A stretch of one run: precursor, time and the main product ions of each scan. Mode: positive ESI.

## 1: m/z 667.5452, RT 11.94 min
mz[100.0834]=5 / mz[109.0662]=5 / mz[132.9848]=5 / mz[158.9648]=5 / mz[161.0564]=5 / mz[162.0215]=4 /
mz[188.0008]=4 / mz[194.0781]=4 / mz[213.0493]=5 / mz[226.9508]=4 / mz[231.0583]=4 / mz[241.0537]=5 /
mz[245.1510]=5 / mz[247.0657]=4 / mz[283.2631]=7 / mz[309.2816]=6 / mz[311.2915]=7 / mz[389.2297]=4 /
mz[467.0891]=4 / mz[527.4250]=4 / mz[533.9412]=5 / mz[534.3731]=6 / mz[603.4695]=5 / mz[650.6091]=4 /
mz[652.4814]=4 / mz[665.3896]=6 / mz[665.5526]=6 / mz[667.5461]=100

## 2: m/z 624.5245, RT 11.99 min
mz[89.0619]=6 / mz[148.9792]=5 / mz[202.9766]=4 / mz[212.2416]=5 / mz[222.0835]=5 / mz[226.9563]=8 /
mz[245.9433]=5 / mz[284.9636]=4 / mz[309.2395]=5 / mz[331.9543]=6 / mz[333.7568]=5 / mz[378.1813]=5 /
mz[402.3726]=5 / mz[413.9733]=7 / mz[425.2781]=5 / mz[455.9823]=5 / mz[457.3000]=6 / mz[498.6730]=4 /
mz[540.0005]=9 / mz[541.0077]=8 / mz[557.7625]=6 / mz[558.0062]=5 / mz[566.1313]=5 / mz[608.1155]=5 /
mz[621.4167]=6 / mz[622.0290]=44 / mz[622.5128]=5 / mz[624.5252]=100

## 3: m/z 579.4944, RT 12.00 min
mz[89.0626]=5 / mz[107.0699]=4 / mz[121.1001]=3 / mz[133.0875]=9 / mz[151.0998]=3 / mz[158.9633]=4 /
mz[174.0115]=3 / mz[176.1234]=3 / mz[195.1254]=11 / mz[198.9885]=3 / mz[226.9543]=3 / mz[233.1695]=4 /
mz[270.2608]=3 / mz[282.2800]=4 / mz[288.9213]=3 / mz[297.1696]=3 / mz[308.2885]=3 / mz[323.1395]=3 /
mz[439.2035]=4 / mz[439.3535]=3 / mz[502.5274]=3 / mz[513.3716]=3 / mz[523.5254]=4 / mz[559.3533]=3 /
mz[559.8612]=3 / mz[577.4037]=4 / mz[577.4719]=5 / mz[579.4941]=100

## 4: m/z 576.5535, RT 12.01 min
mz[89.0628]=13 / mz[90.9892]=12 / mz[111.0915]=11 / mz[115.0759]=11 / mz[133.0891]=24 / mz[134.0914]=11 /
mz[137.1363]=13 / mz[151.0967]=24 / mz[163.1141]=12 / mz[195.1238]=100 / mz[196.1265]=15 / mz[226.9599]=12 /
mz[247.1036]=12 / mz[255.2302]=34 / mz[256.2325]=23 / mz[269.2470]=91 / mz[270.2505]=16 / mz[274.9211]=12 /
mz[283.2612]=53 / mz[284.2686]=20 / mz[291.2359]=19 / mz[310.3161]=11 / mz[311.2825]=11 / mz[371.1603]=14 /
mz[574.3670]=12 / mz[574.4365]=14 / mz[574.4792]=16 / mz[574.5605]=13

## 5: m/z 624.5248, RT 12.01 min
mz[77.0058]=6 / mz[111.0873]=6 / mz[121.1154]=6 / mz[127.1142]=5 / mz[132.9874]=5 / mz[220.9987]=5 /
mz[265.0607]=5 / mz[269.2467]=5 / mz[283.2661]=8 / mz[289.9400]=8 / mz[293.2045]=5 / mz[309.9905]=6 /
mz[317.1076]=6 / mz[331.9352]=5 / mz[339.3280]=5 / mz[439.3493]=5 / mz[513.4860]=5 / mz[541.4045]=5 /
mz[547.4805]=5 / mz[553.4221]=8 / mz[592.3738]=5 / mz[621.4118]=6 / mz[621.5345]=13 / mz[622.0278]=52 /
mz[622.3676]=5 / mz[622.5027]=9 / mz[622.5424]=6 / mz[624.5211]=100

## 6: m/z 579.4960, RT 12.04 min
mz[89.0615]=9 / mz[133.0869]=11 / mz[133.1069]=4 / mz[134.0859]=3 / mz[142.1622]=3 / mz[158.9675]=4 /
mz[161.0999]=3 / mz[190.9924]=4 / mz[195.1225]=14 / mz[196.1269]=5 / mz[201.1285]=4 / mz[217.0876]=4 /
mz[271.2535]=4 / mz[272.2552]=3 / mz[282.2873]=4 / mz[303.1154]=3 / mz[327.2306]=4 / mz[349.0308]=4 /
mz[381.9554]=4 / mz[403.2898]=4 / mz[409.2195]=4 / mz[446.3696]=4 / mz[494.3539]=4 / mz[543.5122]=3 /
mz[566.5518]=3 / mz[577.4252]=3 / mz[577.4792]=4 / mz[579.4948]=100

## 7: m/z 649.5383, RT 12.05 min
mz[157.1207]=6 / mz[158.9637]=4 / mz[177.1171]=3 / mz[193.1163]=4 / mz[196.9695]=3 / mz[224.0457]=4 /
mz[226.9561]=6 / mz[237.1112]=4 / mz[239.1480]=5 / mz[243.0928]=4 / mz[254.9396]=4 / mz[255.2331]=4 /
mz[282.2473]=4 / mz[290.9324]=4 / mz[301.1999]=4 / mz[307.1872]=3 / mz[310.2821]=4 / mz[334.3305]=4 /
mz[429.2626]=4 / mz[443.0915]=4 / mz[515.0108]=3 / mz[539.8527]=4 / mz[545.3675]=4 / mz[630.6199]=4 /
mz[638.6052]=4 / mz[647.4397]=5 / mz[647.5003]=7 / mz[649.5373]=100

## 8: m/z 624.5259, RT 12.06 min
mz[117.0722]=4 / mz[117.0959]=5 / mz[137.0063]=4 / mz[156.9862]=5 / mz[184.1296]=4 / mz[187.1875]=4 /
mz[191.0693]=4 / mz[209.0811]=4 / mz[227.1988]=7 / mz[251.1358]=4 / mz[269.2493]=5 / mz[282.0269]=4 /
mz[287.1508]=5 / mz[291.1393]=4 / mz[309.9493]=8 / mz[361.0082]=5 / mz[371.1667]=5 / mz[415.9675]=6 /
mz[475.9928]=6 / mz[496.5442]=4 / mz[516.6271]=4 / mz[540.0155]=8 / mz[605.5953]=4 / mz[621.5346]=6 /
mz[622.0289]=30 / mz[622.5510]=6 / mz[622.5698]=7 / mz[624.5267]=100

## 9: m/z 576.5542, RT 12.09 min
mz[89.0620]=16 / mz[107.0703]=15 / mz[130.0582]=12 / mz[133.0865]=21 / mz[136.1211]=14 / mz[148.9849]=13 /
mz[158.9660]=12 / mz[161.8272]=14 / mz[175.9548]=15 / mz[177.1117]=13 / mz[179.1199]=16 / mz[195.1234]=36 /
mz[201.1734]=14 / mz[226.9229]=13 / mz[256.2344]=33 / mz[269.2484]=100 / mz[270.2487]=50 / mz[283.2658]=64 /
mz[284.2659]=25 / mz[297.2744]=29 / mz[343.2177]=13 / mz[357.2408]=14 / mz[374.2344]=12 / mz[573.4112]=20 /
mz[573.4887]=16 / mz[574.3707]=14 / mz[574.4040]=14 / mz[574.4890]=16

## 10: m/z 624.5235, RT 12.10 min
mz[148.9813]=9 / mz[156.0485]=7 / mz[158.0913]=8 / mz[226.9708]=7 / mz[238.1160]=9 / mz[287.0090]=8 /
mz[297.2749]=8 / mz[298.3293]=7 / mz[315.1711]=8 / mz[327.2334]=9 / mz[360.1849]=8 / mz[393.9693]=9 /
mz[405.2878]=8 / mz[406.3530]=8 / mz[425.3141]=10 / mz[427.3073]=10 / mz[461.8383]=8 / mz[475.9933]=9 /
mz[477.9910]=9 / mz[487.4046]=7 / mz[493.2535]=8 / mz[540.0156]=12 / mz[558.0173]=10 / mz[585.0194]=8 /
mz[621.4116]=17 / mz[622.0323]=53 / mz[622.5289]=11 / mz[624.5228]=100

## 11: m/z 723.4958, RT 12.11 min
mz[87.0450]=65 / mz[99.0800]=52 / mz[117.0909]=81 / mz[157.1275]=48 / mz[175.1316]=29 / mz[200.1256]=53 /
mz[203.1298]=100 / mz[215.1601]=34 / mz[229.1419]=30 / mz[255.1623]=30 / mz[258.1723]=27 / mz[261.1681]=33 /
mz[287.1859]=35 / mz[319.2106]=51 / mz[394.2444]=36 / mz[417.2449]=37 / mz[423.2746]=30 / mz[452.2835]=33 /
mz[475.2943]=30 / mz[481.3129]=27 / mz[515.3049]=40 / mz[533.3274]=30 / mz[534.3344]=40 / mz[539.3559]=48 /
mz[649.4025]=28 / mz[713.4618]=30 / mz[720.4929]=30 / mz[721.4877]=36

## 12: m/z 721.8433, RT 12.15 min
mz[87.0449]=100 / mz[115.0778]=41 / mz[117.0909]=43 / mz[175.1339]=57 / mz[200.1188]=55 / mz[203.1294]=94 /
mz[229.1453]=44 / mz[233.1763]=50 / mz[261.1721]=44 / mz[283.2641]=63 / mz[284.2648]=43 / mz[319.2106]=59 /
mz[341.1919]=72 / mz[394.7461]=67 / mz[399.2365]=71 / mz[417.2514]=41 / mz[423.2660]=54 / mz[423.7677]=45 /
mz[429.2891]=47 / mz[475.2927]=54 / mz[481.3105]=72 / mz[481.8154]=40 / mz[533.3283]=40 / mz[539.3527]=41 /
mz[591.3750]=65 / mz[597.4005]=56 / mz[649.4218]=55 / mz[707.4574]=56

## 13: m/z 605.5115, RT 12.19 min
mz[100.8827]=2 / mz[109.1019]=2 / mz[138.1347]=2 / mz[163.1144]=3 / mz[171.1393]=2 / mz[175.1438]=3 /
mz[184.0729]=3 / mz[219.1543]=3 / mz[263.1552]=2 / mz[297.2762]=3 / mz[302.2148]=3 / mz[315.1960]=3 /
mz[316.1956]=3 / mz[447.2644]=3 / mz[452.4333]=3 / mz[466.3177]=3 / mz[471.3445]=2 / mz[503.3218]=2 /
mz[513.1267]=3 / mz[533.3232]=2 / mz[545.3348]=2 / mz[559.4390]=2 / mz[566.7408]=2 / mz[573.5519]=2 /
mz[590.7842]=3 / mz[603.4073]=5 / mz[603.5377]=3 / mz[605.5116]=100

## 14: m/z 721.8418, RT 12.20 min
mz[87.0445]=100 / mz[115.0745]=68 / mz[117.0911]=62 / mz[145.0883]=39 / mz[175.1349]=38 / mz[200.1230]=45 /
mz[203.1267]=90 / mz[233.1737]=75 / mz[258.1633]=48 / mz[261.1698]=34 / mz[283.2635]=44 / mz[341.1964]=60 /
mz[359.2107]=42 / mz[399.2372]=74 / mz[417.2468]=49 / mz[423.2589]=41 / mz[423.7620]=39 / mz[452.2818]=36 /
mz[475.2870]=37 / mz[481.3037]=42 / mz[487.3297]=35 / mz[510.8255]=43 / mz[533.3251]=45 / mz[534.3358]=36 /
mz[568.8647]=35 / mz[591.3652]=78 / mz[704.4743]=33 / mz[707.4557]=44

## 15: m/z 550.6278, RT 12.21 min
mz[90.9777]=7 / mz[107.9694]=7 / mz[117.0937]=9 / mz[123.0495]=6 / mz[137.1435]=8 / mz[139.1176]=7 /
mz[148.0923]=7 / mz[186.1157]=7 / mz[187.1086]=6 / mz[196.9750]=7 / mz[219.0660]=6 / mz[229.0450]=6 /
mz[231.1951]=7 / mz[237.1142]=7 / mz[280.9929]=6 / mz[298.3398]=8 / mz[299.1918]=7 / mz[344.2380]=7 /
mz[366.2123]=7 / mz[383.3434]=8 / mz[395.2307]=6 / mz[403.7768]=6 / mz[412.0430]=6 / mz[491.3132]=8 /
mz[520.7692]=6 / mz[547.4772]=9 / mz[548.3394]=7 / mz[550.6281]=100

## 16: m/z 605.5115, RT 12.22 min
mz[106.9942]=2 / mz[111.0455]=2 / mz[125.0964]=2 / mz[166.1341]=2 / mz[198.0281]=2 / mz[203.0782]=2 /
mz[210.1325]=2 / mz[213.1660]=2 / mz[252.9691]=2 / mz[255.2537]=3 / mz[261.0340]=2 / mz[270.2513]=2 /
mz[292.2152]=2 / mz[311.1364]=2 / mz[311.2977]=2 / mz[315.1865]=2 / mz[317.2850]=2 / mz[364.3922]=2 /
mz[425.1748]=2 / mz[437.3148]=2 / mz[473.1590]=2 / mz[489.4070]=2 / mz[490.9738]=2 / mz[503.0139]=2 /
mz[569.9013]=2 / mz[603.4070]=7 / mz[603.5594]=3 / mz[605.5117]=100

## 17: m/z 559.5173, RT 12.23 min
mz[79.9555]=8 / mz[97.1033]=8 / mz[109.0665]=12 / mz[148.9814]=14 / mz[153.0559]=9 / mz[163.0028]=11 /
mz[184.9814]=14 / mz[191.0306]=10 / mz[213.1109]=9 / mz[217.0845]=11 / mz[220.9369]=8 / mz[245.2233]=10 /
mz[246.2298]=9 / mz[255.2367]=19 / mz[262.2562]=9 / mz[269.2458]=9 / mz[277.0679]=10 / mz[293.1300]=10 /
mz[311.2990]=8 / mz[329.1781]=9 / mz[367.1637]=9 / mz[499.4402]=9 / mz[499.5158]=9 / mz[504.1112]=9 /
mz[515.3170]=11 / mz[536.3708]=11 / mz[557.5210]=9 / mz[559.5145]=100

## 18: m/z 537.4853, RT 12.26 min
mz[92.0675]=5 / mz[132.9866]=4 / mz[148.9909]=4 / mz[158.9646]=4 / mz[163.0031]=6 / mz[175.0935]=4 /
mz[187.0947]=4 / mz[219.1716]=4 / mz[236.1017]=4 / mz[256.2642]=4 / mz[269.0889]=4 / mz[269.8949]=4 /
mz[271.2748]=4 / mz[281.2959]=12 / mz[281.3457]=5 / mz[282.2802]=55 / mz[283.2820]=10 / mz[287.1637]=4 /
mz[299.3039]=17 / mz[307.1518]=4 / mz[363.1786]=4 / mz[383.2572]=4 / mz[412.7124]=4 / mz[414.2929]=4 /
mz[535.2567]=4 / mz[535.3282]=5 / mz[535.4678]=10 / mz[537.4854]=100

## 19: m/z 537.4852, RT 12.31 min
mz[145.0218]=2 / mz[186.1121]=2 / mz[194.1343]=2 / mz[196.0640]=2 / mz[221.0360]=2 / mz[254.2488]=8 /
mz[255.2527]=4 / mz[256.2634]=6 / mz[281.2948]=16 / mz[282.2801]=100 / mz[282.3480]=4 / mz[283.2817]=18 /
mz[283.3539]=2 / mz[284.2888]=3 / mz[285.2979]=2 / mz[299.3058]=21 / mz[300.3113]=3 / mz[310.3109]=6 /
mz[311.3124]=6 / mz[327.3359]=4 / mz[344.2309]=4 / mz[353.1952]=2 / mz[395.2034]=2 / mz[401.2678]=2 /
mz[471.3441]=4 / mz[535.3260]=3 / mz[535.4707]=5 / mz[537.4832]=44

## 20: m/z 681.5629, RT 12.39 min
mz[109.1040]=7 / mz[115.1103]=7 / mz[120.9866]=5 / mz[155.1807]=5 / mz[177.1118]=5 / mz[226.9546]=5 /
mz[233.1973]=6 / mz[241.2799]=6 / mz[249.9180]=6 / mz[284.2645]=6 / mz[312.0033]=6 / mz[313.3003]=8 /
mz[315.0055]=6 / mz[322.9722]=5 / mz[324.9185]=6 / mz[326.1271]=7 / mz[329.1242]=7 / mz[342.2015]=7 /
mz[511.4036]=5 / mz[545.3534]=6 / mz[582.6951]=5 / mz[598.1705]=5 / mz[609.4095]=5 / mz[633.8368]=5 /
mz[678.3412]=5 / mz[678.4152]=19 / mz[679.5641]=12 / mz[681.5635]=100

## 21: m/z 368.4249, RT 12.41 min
mz[90.9761]=6 / mz[107.0499]=6 / mz[122.1065]=6 / mz[135.1212]=8 / mz[144.1351]=7 / mz[147.1240]=6 /
mz[153.9871]=6 / mz[163.0005]=10 / mz[167.1453]=8 / mz[181.0113]=6 / mz[182.9205]=9 / mz[183.0899]=6 /
mz[185.0479]=6 / mz[185.1209]=7 / mz[197.1677]=6 / mz[227.9875]=5 / mz[230.9444]=6 / mz[237.1082]=8 /
mz[274.7998]=6 / mz[283.0460]=6 / mz[293.1371]=7 / mz[299.1508]=6 / mz[307.2849]=7 / mz[312.2071]=6 /
mz[327.2266]=9 / mz[348.1921]=7 / mz[366.0091]=8 / mz[368.4250]=100

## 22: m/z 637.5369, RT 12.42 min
mz[89.0599]=3 / mz[90.9795]=3 / mz[133.0863]=2 / mz[157.1233]=2 / mz[158.9670]=4 / mz[162.9976]=2 /
mz[226.9477]=4 / mz[230.9807]=3 / mz[246.0336]=3 / mz[283.2656]=8 / mz[287.1812]=3 / mz[294.3295]=2 /
mz[295.1519]=3 / mz[297.2780]=3 / mz[311.2976]=5 / mz[416.0800]=2 / mz[488.1770]=3 / mz[501.3573]=3 /
mz[508.0066]=3 / mz[516.8937]=3 / mz[554.7850]=3 / mz[559.5240]=2 / mz[575.6059]=3 / mz[629.9995]=3 /
mz[634.4244]=3 / mz[634.5856]=3 / mz[635.5217]=3 / mz[637.5371]=100

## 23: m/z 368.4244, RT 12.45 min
mz[102.9234]=8 / mz[128.1361]=5 / mz[135.0031]=6 / mz[158.9697]=5 / mz[162.9772]=5 / mz[176.1183]=5 /
mz[177.0164]=5 / mz[181.1581]=5 / mz[182.0931]=5 / mz[182.8906]=5 / mz[183.1165]=6 / mz[185.1828]=7 /
mz[186.1145]=5 / mz[200.1427]=6 / mz[232.9785]=5 / mz[233.0588]=6 / mz[257.1594]=5 / mz[259.1396]=6 /
mz[265.7701]=5 / mz[266.0327]=7 / mz[296.1221]=7 / mz[304.1667]=6 / mz[307.1206]=6 / mz[324.3194]=5 /
mz[325.3374]=6 / mz[325.6530]=5 / mz[329.8418]=5 / mz[368.4257]=100

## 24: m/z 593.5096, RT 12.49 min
mz[95.0863]=6 / mz[119.0612]=5 / mz[133.0859]=5 / mz[137.1316]=4 / mz[155.1457]=4 / mz[163.0024]=5 /
mz[167.1089]=5 / mz[174.1137]=4 / mz[177.1111]=7 / mz[189.0519]=4 / mz[195.1200]=6 / mz[199.1284]=4 /
mz[216.9817]=4 / mz[270.1464]=5 / mz[284.2622]=8 / mz[288.9246]=5 / mz[293.1670]=4 / mz[310.3091]=7 /
mz[364.2703]=5 / mz[386.3414]=4 / mz[462.2863]=4 / mz[498.7379]=4 / mz[576.5156]=5 / mz[585.4947]=4 /
mz[591.3516]=5 / mz[591.4373]=5 / mz[591.4906]=7 / mz[593.5083]=100

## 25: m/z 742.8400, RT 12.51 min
mz[87.0447]=100 / mz[99.0811]=29 / mz[117.0914]=54 / mz[145.0865]=28 / mz[177.1168]=39 / mz[197.1163]=29 /
mz[200.1209]=67 / mz[203.1301]=50 / mz[229.1381]=45 / mz[233.1726]=35 / mz[258.1663]=32 / mz[261.1698]=63 /
mz[341.1938]=39 / mz[359.2043]=30 / mz[385.2461]=30 / mz[385.7440]=32 / mz[394.2451]=38 / mz[417.2462]=32 /
mz[423.2648]=36 / mz[452.2897]=48 / mz[487.3146]=28 / mz[534.3266]=33 / mz[539.3529]=29 / mz[591.3712]=33 /
mz[649.4086]=33 / mz[684.9351]=37 / mz[713.9542]=49 / mz[729.8376]=29

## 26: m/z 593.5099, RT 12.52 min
mz[127.1456]=4 / mz[133.0860]=4 / mz[135.0031]=4 / mz[148.9831]=9 / mz[151.0998]=4 / mz[153.1270]=4 /
mz[158.0787]=4 / mz[163.0025]=4 / mz[170.1912]=5 / mz[172.0947]=3 / mz[195.1218]=6 / mz[215.1293]=4 /
mz[224.9596]=4 / mz[248.9444]=3 / mz[310.3176]=3 / mz[311.2693]=4 / mz[311.3290]=3 / mz[397.2996]=4 /
mz[439.3078]=3 / mz[483.1382]=4 / mz[505.3521]=4 / mz[531.5472]=4 / mz[559.3582]=4 / mz[587.4397]=4 /
mz[590.5592]=5 / mz[591.1022]=4 / mz[591.3311]=4 / mz[593.5096]=100

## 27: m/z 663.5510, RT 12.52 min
mz[87.0420]=3 / mz[113.0993]=4 / mz[132.0492]=4 / mz[133.0814]=3 / mz[156.1750]=3 / mz[158.1262]=3 /
mz[171.1442]=3 / mz[175.1435]=3 / mz[201.1422]=3 / mz[216.9671]=3 / mz[219.1812]=3 / mz[223.1476]=3 /
mz[283.2650]=4 / mz[309.2766]=7 / mz[310.2111]=3 / mz[310.2831]=4 / mz[311.2869]=10 / mz[312.2310]=4 /
mz[312.2965]=4 / mz[317.0192]=3 / mz[329.2896]=3 / mz[465.2767]=3 / mz[503.2541]=3 / mz[516.3052]=3 /
mz[660.5231]=3 / mz[661.4355]=4 / mz[661.5200]=4 / mz[663.5525]=100

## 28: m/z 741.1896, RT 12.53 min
mz[87.0432]=88 / mz[115.0762]=33 / mz[117.0904]=100 / mz[139.0729]=28 / mz[145.0843]=24 / mz[148.9861]=30 /
mz[166.1288]=29 / mz[175.1372]=27 / mz[200.1226]=65 / mz[203.1276]=98 / mz[204.1326]=41 / mz[206.1385]=37 /
mz[233.1722]=32 / mz[261.1711]=31 / mz[319.2191]=30 / mz[359.2034]=24 / mz[394.2455]=35 / mz[399.2441]=32 /
mz[417.2375]=26 / mz[452.7906]=24 / mz[475.2801]=31 / mz[533.3211]=30 / mz[591.3724]=44 / mz[649.4065]=45 /
mz[650.4172]=25 / mz[707.4528]=33 / mz[713.4728]=38 / mz[739.6088]=30

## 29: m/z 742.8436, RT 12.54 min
mz[87.0446]=100 / mz[117.0912]=31 / mz[145.0906]=31 / mz[146.0889]=26 / mz[157.1199]=28 / mz[175.1371]=38 /
mz[200.1230]=40 / mz[203.1271]=44 / mz[229.1411]=35 / mz[255.1548]=29 / mz[258.1692]=24 / mz[261.1726]=34 /
mz[287.1870]=27 / mz[319.2147]=34 / mz[394.2379]=30 / mz[394.7423]=23 / mz[417.2453]=46 / mz[423.2635]=26 /
mz[452.7878]=39 / mz[475.2861]=50 / mz[481.3030]=35 / mz[533.3295]=43 / mz[591.3684]=44 / mz[597.3909]=27 /
mz[654.9147]=23 / mz[707.4464]=29 / mz[713.4720]=26 / mz[739.5925]=23

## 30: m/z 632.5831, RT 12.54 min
mz[90.9798]=6 / mz[124.1268]=4 / mz[133.0816]=5 / mz[158.9652]=9 / mz[163.0383]=5 / mz[184.1619]=5 /
mz[214.9139]=7 / mz[226.9506]=11 / mz[236.2915]=5 / mz[247.0259]=4 / mz[255.2331]=7 / mz[261.9892]=5 /
mz[269.2487]=19 / mz[269.2817]=4 / mz[270.2533]=5 / mz[283.2639]=100 / mz[284.2677]=23 / mz[297.2766]=13 /
mz[298.2744]=5 / mz[311.2960]=15 / mz[312.2982]=4 / mz[323.0364]=4 / mz[329.0953]=5 / mz[353.0081]=4 /
mz[429.2823]=6 / mz[482.3615]=5 / mz[617.6071]=5 / mz[630.5305]=7

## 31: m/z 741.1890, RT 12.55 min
mz[87.0453]=100 / mz[117.0939]=42 / mz[145.0873]=47 / mz[175.1324]=60 / mz[200.1215]=29 / mz[203.1283]=88 /
mz[229.1435]=31 / mz[233.1752]=31 / mz[261.1733]=90 / mz[287.1839]=30 / mz[319.2139]=39 / mz[341.1882]=38 /
mz[359.2019]=30 / mz[401.2642]=33 / mz[417.2455]=39 / mz[475.2795]=29 / mz[481.3031]=44 / mz[533.3322]=36 /
mz[539.3449]=28 / mz[589.3504]=27 / mz[591.3717]=52 / mz[593.3900]=27 / mz[626.4134]=29 / mz[627.4221]=33 /
mz[649.4097]=42 / mz[650.4189]=36 / mz[707.4572]=45 / mz[713.4739]=33

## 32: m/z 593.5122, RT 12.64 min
mz[142.1604]=1 / mz[158.0788]=1 / mz[184.9803]=1 / mz[195.1221]=2 / mz[199.1710]=1 / mz[255.0537]=2 /
mz[255.2378]=1 / mz[270.2546]=1 / mz[271.1115]=1 / mz[283.2609]=2 / mz[284.2723]=1 / mz[285.2761]=1 /
mz[310.3200]=1 / mz[338.3329]=1 / mz[373.1854]=2 / mz[391.1863]=2 / mz[432.4276]=1 / mz[450.9798]=1 /
mz[458.9849]=1 / mz[459.8455]=1 / mz[500.3914]=1 / mz[567.0340]=1 / mz[590.3707]=1 / mz[591.3184]=1 /
mz[591.5020]=2 / mz[591.5427]=1 / mz[591.8715]=1 / mz[593.5111]=100

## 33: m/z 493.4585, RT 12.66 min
mz[90.9760]=21 / mz[107.0868]=15 / mz[110.0861]=19 / mz[132.9875]=20 / mz[133.0861]=18 / mz[135.0286]=18 /
mz[135.8290]=15 / mz[147.0033]=16 / mz[153.0928]=16 / mz[154.0239]=15 / mz[172.1089]=18 / mz[179.9830]=15 /
mz[183.0790]=18 / mz[223.9384]=18 / mz[233.1138]=16 / mz[245.1984]=16 / mz[248.9886]=16 / mz[275.1489]=27 /
mz[283.3334]=18 / mz[287.1505]=20 / mz[321.1633]=18 / mz[375.2484]=15 / mz[413.3269]=15 / mz[413.3552]=16 /
mz[446.3818]=15 / mz[477.4233]=17 / mz[491.2987]=33 / mz[493.4585]=100

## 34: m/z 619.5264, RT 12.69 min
mz[93.0679]=2 / mz[95.0866]=3 / mz[107.9733]=3 / mz[135.1327]=3 / mz[139.1529]=3 / mz[163.1552]=3 /
mz[177.0140]=2 / mz[197.0114]=3 / mz[224.9810]=2 / mz[270.2451]=3 / mz[298.1923]=3 / mz[309.9563]=2 /
mz[310.2889]=3 / mz[367.2213]=3 / mz[393.9799]=3 / mz[455.9945]=4 / mz[475.9879]=2 / mz[490.3491]=3 /
mz[522.2494]=3 / mz[540.0104]=5 / mz[558.0237]=4 / mz[559.5287]=3 / mz[573.3523]=3 / mz[617.4902]=4 /
mz[617.5451]=8 / mz[617.6247]=3 / mz[617.8991]=3 / mz[619.5271]=100

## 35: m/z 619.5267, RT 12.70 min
mz[97.0269]=2 / mz[205.0462]=1 / mz[205.1573]=1 / mz[213.0079]=1 / mz[225.1837]=2 / mz[262.8813]=2 /
mz[273.2170]=2 / mz[291.2379]=2 / mz[295.1621]=2 / mz[302.2841]=2 / mz[311.2906]=2 / mz[351.9596]=3 /
mz[359.8270]=1 / mz[361.2386]=2 / mz[390.3143]=1 / mz[413.9741]=2 / mz[477.9976]=2 / mz[517.6712]=1 /
mz[540.0043]=5 / mz[540.0698]=2 / mz[557.4897]=2 / mz[558.0095]=1 / mz[560.5211]=2 / mz[573.3713]=3 /
mz[616.5306]=1 / mz[617.4304]=3 / mz[617.5588]=4 / mz[619.5264]=100

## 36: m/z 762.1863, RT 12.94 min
mz[87.0445]=100 / mz[145.0871]=32 / mz[201.1256]=19 / mz[203.1280]=52 / mz[229.1403]=40 / mz[233.0394]=20 /
mz[233.1745]=34 / mz[235.1674]=19 / mz[258.1629]=49 / mz[261.1722]=43 / mz[319.2144]=25 / mz[341.1906]=22 /
mz[393.8053]=20 / mz[399.2265]=23 / mz[400.2336]=22 / mz[417.2458]=42 / mz[457.2739]=27 / mz[475.2816]=31 /
mz[481.3030]=26 / mz[482.3083]=21 / mz[487.3275]=19 / mz[533.3284]=22 / mz[626.9056]=23 / mz[649.4083]=26 /
mz[707.4518]=38 / mz[713.4684]=24

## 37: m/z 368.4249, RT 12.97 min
mz[79.0550]=6 / mz[90.9759]=5 / mz[101.0604]=5 / mz[121.1023]=4 / mz[130.1238]=5 / mz[135.0077]=5 /
mz[148.9788]=4 / mz[158.9647]=4 / mz[159.0925]=7 / mz[163.0045]=4 / mz[164.0019]=5 / mz[165.1720]=5 /
mz[168.1049]=4 / mz[172.0922]=4 / mz[184.9772]=7 / mz[191.0333]=4 / mz[213.0092]=4 / mz[218.0901]=4 /
mz[233.1119]=4 / mz[237.1017]=9 / mz[271.1570]=4 / mz[299.2809]=6 / mz[304.9888]=5 / mz[324.3271]=8 /
mz[327.2260]=4 / mz[351.2582]=4 / mz[366.3658]=4 / mz[368.4243]=100

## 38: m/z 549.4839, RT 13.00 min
mz[109.1037]=9 / mz[128.1472]=8 / mz[158.9661]=13 / mz[161.0314]=7 / mz[162.9998]=7 / mz[187.1326]=6 /
mz[193.1268]=7 / mz[210.1436]=8 / mz[218.9361]=6 / mz[243.7434]=11 / mz[247.9729]=7 / mz[269.2649]=8 /
mz[282.2814]=12 / mz[296.2881]=10 / mz[298.3507]=11 / mz[299.3102]=9 / mz[302.2280]=7 / mz[325.3083]=7 /
mz[343.2212]=13 / mz[369.2724]=7 / mz[370.2089]=7 / mz[418.3688]=7 / mz[502.5494]=7 / mz[510.3420]=6 /
mz[532.1428]=8 / mz[547.2802]=9 / mz[547.3425]=8 / mz[549.4827]=100

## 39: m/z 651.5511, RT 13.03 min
mz[107.9672]=8 / mz[132.9849]=4 / mz[148.9795]=4 / mz[153.0284]=4 / mz[158.9628]=12 / mz[159.0020]=5 /
mz[200.1311]=4 / mz[213.0146]=4 / mz[215.1757]=4 / mz[216.9229]=5 / mz[226.9502]=12 / mz[241.0569]=5 /
mz[243.9461]=4 / mz[296.0942]=4 / mz[300.6712]=4 / mz[311.3082]=4 / mz[311.9286]=4 / mz[312.3043]=4 /
mz[317.0966]=4 / mz[372.0045]=4 / mz[377.0131]=4 / mz[388.2618]=4 / mz[479.2567]=4 / mz[603.3917]=4 /
mz[647.4746]=5 / mz[648.4388]=4 / mz[649.4220]=5 / mz[651.5519]=100

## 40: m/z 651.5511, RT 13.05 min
mz[107.9631]=5 / mz[109.1079]=5 / mz[135.0110]=5 / mz[151.1997]=5 / mz[175.0356]=11 / mz[199.1371]=5 /
mz[201.0492]=5 / mz[226.9471]=15 / mz[227.9539]=4 / mz[233.1452]=4 / mz[254.2508]=4 / mz[256.2357]=6 /
mz[283.2561]=4 / mz[291.1556]=5 / mz[297.2766]=4 / mz[313.0992]=4 / mz[357.2367]=5 / mz[361.1849]=4 /
mz[366.4171]=5 / mz[383.2922]=4 / mz[407.2987]=5 / mz[414.2604]=5 / mz[445.2145]=4 / mz[593.3999]=5 /
mz[648.4397]=4 / mz[649.4467]=6 / mz[649.5385]=6 / mz[651.5534]=100

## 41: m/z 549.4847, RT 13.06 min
mz[98.1008]=13 / mz[107.9682]=29 / mz[111.0391]=12 / mz[148.9812]=12 / mz[158.9646]=27 / mz[191.0304]=12 /
mz[193.0468]=11 / mz[199.1708]=11 / mz[236.1353]=14 / mz[244.1254]=12 / mz[254.1121]=12 / mz[259.1682]=11 /
mz[265.1546]=12 / mz[282.2783]=23 / mz[301.3131]=15 / mz[310.2356]=13 / mz[315.1955]=11 / mz[331.1787]=13 /
mz[343.1384]=13 / mz[343.2234]=12 / mz[346.1875]=12 / mz[347.3387]=13 / mz[395.0877]=12 / mz[405.2193]=13 /
mz[409.1784]=11 / mz[484.1961]=12 / mz[546.2997]=12 / mz[549.4841]=100

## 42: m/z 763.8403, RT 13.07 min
mz[87.0442]=28 / mz[117.0918]=13 / mz[118.8836]=14 / mz[157.1231]=17 / mz[200.1217]=23 / mz[203.1308]=41 /
mz[204.1321]=16 / mz[229.1423]=25 / mz[245.0024]=13 / mz[319.2119]=15 / mz[359.2027]=18 / mz[365.2204]=17 /
mz[365.7179]=15 / mz[394.2394]=17 / mz[417.2503]=15 / mz[452.2874]=23 / mz[475.2906]=22 / mz[510.3356]=14 /
mz[510.8356]=15 / mz[589.3542]=16 / mz[591.3712]=19 / mz[626.4155]=13 / mz[656.4258]=15 / mz[684.4469]=15 /
mz[707.4573]=17 / mz[729.5004]=14 / mz[742.4960]=20 / mz[763.8413]=100

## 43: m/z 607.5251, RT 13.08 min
mz[95.0865]=8 / mz[99.0859]=7 / mz[107.9690]=8 / mz[116.0763]=7 / mz[132.9944]=7 / mz[148.9838]=7 /
mz[150.9849]=7 / mz[163.0113]=7 / mz[165.1645]=7 / mz[172.9854]=7 / mz[195.1185]=7 / mz[226.9463]=12 /
mz[241.1193]=9 / mz[255.2316]=14 / mz[257.1023]=7 / mz[283.2665]=10 / mz[298.2847]=8 / mz[314.0958]=7 /
mz[335.0903]=7 / mz[372.3661]=8 / mz[393.1783]=7 / mz[469.3594]=8 / mz[471.3332]=7 / mz[507.3433]=7 /
mz[539.3768]=7 / mz[604.4080]=7 / mz[605.4954]=9 / mz[607.5257]=100

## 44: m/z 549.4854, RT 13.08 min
mz[81.0685]=8 / mz[90.9769]=18 / mz[91.9856]=8 / mz[107.9690]=11 / mz[124.0913]=12 / mz[151.0949]=18 /
mz[153.0043]=8 / mz[178.0548]=9 / mz[189.1725]=13 / mz[193.0886]=9 / mz[206.0493]=10 / mz[222.1543]=10 /
mz[240.0864]=9 / mz[257.9891]=9 / mz[269.2426]=8 / mz[283.2766]=9 / mz[291.1289]=10 / mz[296.3235]=8 /
mz[298.3420]=15 / mz[321.0708]=8 / mz[345.0128]=8 / mz[369.3534]=9 / mz[485.3566]=12 / mz[488.2688]=9 /
mz[513.4148]=9 / mz[544.3324]=11 / mz[546.5051]=13 / mz[549.4832]=100

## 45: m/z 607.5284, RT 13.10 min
mz[98.0971]=6 / mz[104.0722]=11 / mz[106.9101]=7 / mz[114.9931]=6 / mz[117.0013]=6 / mz[148.9815]=7 /
mz[158.9625]=9 / mz[162.9982]=6 / mz[179.1042]=10 / mz[207.1352]=7 / mz[213.0096]=8 / mz[226.9472]=6 /
mz[237.0011]=6 / mz[249.0359]=6 / mz[252.9757]=8 / mz[317.2004]=6 / mz[372.1708]=6 / mz[398.1845]=6 /
mz[399.2483]=6 / mz[480.2991]=6 / mz[542.0258]=7 / mz[542.3544]=6 / mz[548.6033]=7 / mz[575.8778]=7 /
mz[604.4412]=7 / mz[605.4211]=9 / mz[605.5304]=10 / mz[607.5274]=100

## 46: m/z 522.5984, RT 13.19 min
mz[80.9611]=11 / mz[124.0846]=10 / mz[132.9894]=11 / mz[135.0148]=10 / mz[148.9839]=11 / mz[158.9423]=11 /
mz[163.0006]=15 / mz[181.9457]=16 / mz[200.0023]=11 / mz[206.9805]=11 / mz[213.0093]=12 / mz[249.0450]=10 /
mz[250.0719]=9 / mz[254.1275]=10 / mz[267.2338]=10 / mz[270.3120]=10 / mz[304.9925]=11 / mz[316.1989]=11 /
mz[336.1864]=11 / mz[355.1475]=10 / mz[384.1882]=11 / mz[388.2133]=10 / mz[401.2083]=13 / mz[411.1716]=10 /
mz[453.2537]=11 / mz[465.1892]=10 / mz[479.0925]=10 / mz[522.5979]=100

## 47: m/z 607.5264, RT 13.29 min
mz[142.1561]=2 / mz[158.9669]=2 / mz[193.1990]=2 / mz[205.1912]=2 / mz[216.9644]=2 / mz[220.9972]=2 /
mz[231.1012]=2 / mz[252.9690]=2 / mz[255.2251]=2 / mz[266.9836]=2 / mz[267.0940]=2 / mz[268.9634]=2 /
mz[283.2624]=4 / mz[284.0130]=2 / mz[285.2639]=2 / mz[287.1134]=2 / mz[375.8377]=2 / mz[389.0151]=2 /
mz[425.3182]=2 / mz[444.2801]=2 / mz[496.8004]=2 / mz[543.8082]=1 / mz[557.4750]=2 / mz[585.8514]=2 /
mz[604.4077]=2 / mz[605.4283]=3 / mz[605.5215]=2 / mz[607.5262]=100

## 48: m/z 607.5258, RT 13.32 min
mz[88.0739]=2 / mz[117.9987]=2 / mz[148.9837]=2 / mz[158.9622]=3 / mz[162.9989]=2 / mz[207.1062]=2 /
mz[248.2080]=2 / mz[250.2729]=2 / mz[251.1353]=2 / mz[255.2281]=4 / mz[266.9899]=2 / mz[283.2549]=3 /
mz[284.2647]=2 / mz[302.1730]=2 / mz[313.1943]=2 / mz[314.2964]=2 / mz[338.9216]=2 / mz[355.1510]=2 /
mz[413.3266]=2 / mz[423.4097]=2 / mz[469.3009]=2 / mz[505.6741]=2 / mz[523.9988]=2 / mz[539.2146]=2 /
mz[540.1982]=2 / mz[562.5750]=2 / mz[604.5345]=2 / mz[607.5269]=100

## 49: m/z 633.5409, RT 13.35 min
mz[107.9627]=4 / mz[157.0107]=3 / mz[159.1150]=4 / mz[162.9945]=3 / mz[173.0530]=4 / mz[193.1186]=4 /
mz[229.0115]=4 / mz[254.1050]=4 / mz[265.1480]=4 / mz[283.2678]=3 / mz[287.0086]=4 / mz[311.2903]=4 /
mz[329.2461]=4 / mz[338.3434]=4 / mz[343.2087]=3 / mz[383.2415]=4 / mz[472.3111]=4 / mz[502.9150]=4 /
mz[527.3665]=4 / mz[536.6693]=4 / mz[568.3355]=4 / mz[568.4398]=3 / mz[571.0067]=4 / mz[577.9722]=3 /
mz[586.2693]=4 / mz[631.4547]=6 / mz[631.5697]=6 / mz[633.5415]=100

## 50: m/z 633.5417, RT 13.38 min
mz[116.0868]=5 / mz[158.9646]=7 / mz[162.9953]=4 / mz[174.9962]=4 / mz[177.0189]=5 / mz[180.1454]=4 /
mz[187.0403]=4 / mz[207.1747]=4 / mz[217.9227]=5 / mz[226.9516]=17 / mz[230.9982]=5 / mz[255.2248]=4 /
mz[259.0530]=4 / mz[276.0131]=5 / mz[282.0730]=4 / mz[284.2338]=4 / mz[290.9420]=5 / mz[311.2899]=5 /
mz[327.9994]=5 / mz[365.9910]=5 / mz[429.3324]=4 / mz[437.3309]=4 / mz[459.2398]=4 / mz[593.2401]=5 /
mz[621.9461]=4 / mz[631.4025]=5 / mz[631.5786]=10 / mz[633.5406]=100

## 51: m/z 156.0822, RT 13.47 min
mz[78.0369]=4 / mz[84.1143]=5 / mz[97.1015]=11 / mz[103.0527]=14 / mz[104.0013]=6 / mz[104.0513]=10 /
mz[115.0561]=9 / mz[128.0650]=13 / mz[129.0718]=7 / mz[130.0743]=8 / mz[154.0661]=8 / mz[154.1393]=17 /
mz[156.0830]=100

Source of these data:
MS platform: maXis
Study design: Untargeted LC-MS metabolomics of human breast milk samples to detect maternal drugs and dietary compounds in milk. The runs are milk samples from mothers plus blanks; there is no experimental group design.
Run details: run type: blank; method: RPLC positive mode, maXis impact HD
Dataset: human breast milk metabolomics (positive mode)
